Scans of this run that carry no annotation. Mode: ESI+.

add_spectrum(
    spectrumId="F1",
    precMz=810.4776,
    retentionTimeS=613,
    ions=[(183.1484, 0.349), (211.1450, 0.104), (215.1387, 0.086), (229.1555, 1.000), (230.1489, 0.106), (342.2341, 0.100), (372.1914, 0.091), (439.2938, 0.186), (440.2787, 0.085), (447.1779, 0.094), (469.2444, 0.388), (554.3279, 0.242), (582.3270, 0.163), (583.3373, 0.098)]
)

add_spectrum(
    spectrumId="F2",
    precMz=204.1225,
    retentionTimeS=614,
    ions=[(97.0109, 0.084), (109.0100, 0.130), (112.1137, 0.214), (125.0085, 0.089), (156.0904, 0.072), (158.1189, 0.089), (160.0876, 0.051), (167.0858, 0.048), (171.0262, 0.073), (184.0360, 0.074), (185.0420, 0.726), (186.0493, 1.000), (187.0558, 0.167), (188.0531, 0.074)]
)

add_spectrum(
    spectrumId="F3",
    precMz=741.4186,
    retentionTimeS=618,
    ions=[(227.1215, 0.069), (231.1646, 0.095), (245.0983, 0.046), (255.1140, 0.241), (283.1067, 0.920), (284.1098, 0.134), (302.1207, 0.098), (380.1606, 1.000), (381.1656, 0.275), (417.1455, 0.051), (465.2414, 0.057), (493.2443, 0.319), (494.2520, 0.072), (606.3278, 0.089)]
)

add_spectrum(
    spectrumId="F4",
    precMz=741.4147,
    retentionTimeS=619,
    ions=[(120.0802, 0.082), (209.1166, 0.089), (227.1156, 0.123), (245.0987, 0.181), (255.1131, 0.499), (283.1065, 1.000), (284.1096, 0.193), (298.1400, 0.079), (380.1627, 0.746), (381.1653, 0.168), (417.1430, 0.174), (465.2517, 0.093), (493.2435, 0.206), (739.3092, 0.070)]
)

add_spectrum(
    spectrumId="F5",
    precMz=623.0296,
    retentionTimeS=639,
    ions=[(289.9430, 0.081), (331.9535, 0.103), (351.9625, 0.068), (393.9704, 0.205), (413.9772, 0.134), (415.9701, 0.132), (455.9881, 0.176), (457.9818, 0.074), (475.9939, 0.182), (477.9881, 0.319), (540.0058, 0.935), (541.0076, 0.115), (558.0151, 0.252), (623.0300, 1.000)]
)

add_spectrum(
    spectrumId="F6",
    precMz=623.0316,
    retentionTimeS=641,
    ions=[(289.9420, 0.053), (331.9561, 0.092), (351.9611, 0.081), (393.9720, 0.169), (413.9752, 0.118), (415.9720, 0.099), (455.9858, 0.159), (457.9778, 0.060), (475.9925, 0.162), (477.9867, 0.301), (540.0067, 0.746), (541.0087, 0.072), (558.0186, 0.258), (623.0311, 1.000)]
)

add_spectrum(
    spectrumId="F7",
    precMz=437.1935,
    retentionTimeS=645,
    ions=[(97.1181, 0.083), (124.0847, 0.093), (138.0684, 0.081), (185.0845, 0.090), (207.1068, 0.120), (209.1540, 0.088), (224.0875, 0.099), (232.0822, 0.091), (238.0313, 0.086), (240.1387, 0.082), (249.1531, 0.106), (267.1439, 0.100), (389.1819, 0.108), (437.1953, 1.000)]
)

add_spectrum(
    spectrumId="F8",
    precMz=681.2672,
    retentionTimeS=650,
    ions=[(97.0675, 0.061), (202.0697, 0.046), (247.1117, 0.047), (305.1124, 0.045), (319.2184, 0.055), (437.1904, 0.063), (589.2590, 0.053), (591.2853, 0.157), (622.0425, 0.052), (635.2823, 0.085), (638.3025, 0.061), (678.4423, 0.053), (679.4574, 0.283), (681.2735, 1.000)]
)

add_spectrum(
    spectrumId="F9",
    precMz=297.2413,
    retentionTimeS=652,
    ions=[(105.0481, 0.123), (105.0696, 0.115), (107.0891, 0.195), (109.0977, 0.146), (149.1420, 0.123), (183.0168, 0.122), (225.0434, 0.303), (265.0231, 0.174), (266.9981, 0.566), (279.2415, 0.130), (281.0529, 0.192), (283.0308, 1.000), (284.0307, 0.193), (285.0361, 0.119)]
)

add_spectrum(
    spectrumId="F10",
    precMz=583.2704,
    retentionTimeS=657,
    ions=[(115.0805, 0.075), (174.0752, 0.073), (187.0838, 0.072), (189.0817, 0.091), (215.1734, 0.089), (232.0853, 0.075), (235.1123, 0.080), (240.0975, 0.096), (263.1730, 0.074), (307.2310, 0.072), (404.1945, 0.078), (581.1648, 0.074), (581.2543, 0.088), (583.2754, 1.000)]
)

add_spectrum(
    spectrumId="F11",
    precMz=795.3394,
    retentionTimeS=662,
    ions=[(189.0862, 0.057), (215.1407, 0.060), (231.1211, 0.060), (263.0940, 0.100), (437.2093, 0.092), (440.1634, 0.067), (467.1960, 0.068), (479.2523, 0.062), (534.2290, 0.059), (625.2275, 0.059), (705.3340, 0.093), (706.3347, 0.102), (749.3322, 0.070), (795.3423, 1.000)]
)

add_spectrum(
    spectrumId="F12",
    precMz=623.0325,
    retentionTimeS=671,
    ions=[(287.9500, 0.097), (289.9418, 0.087), (331.9559, 0.108), (351.9579, 0.098), (393.9697, 0.312), (413.9763, 0.189), (415.9729, 0.128), (455.9864, 0.217), (475.9928, 0.254), (477.9895, 0.379), (540.0061, 0.963), (541.0085, 0.093), (558.0154, 0.314), (623.0317, 1.000)]
)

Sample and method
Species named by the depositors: Colostethus panamansis
Acquired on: maXis
Medium: R2A broth
Extract: ethyl acetate
Setting: dorsal skin
Title: 3D molecular cartography of the Panamanian rocket frog Colostethus panamansis (Dendrobatidae)
Tags: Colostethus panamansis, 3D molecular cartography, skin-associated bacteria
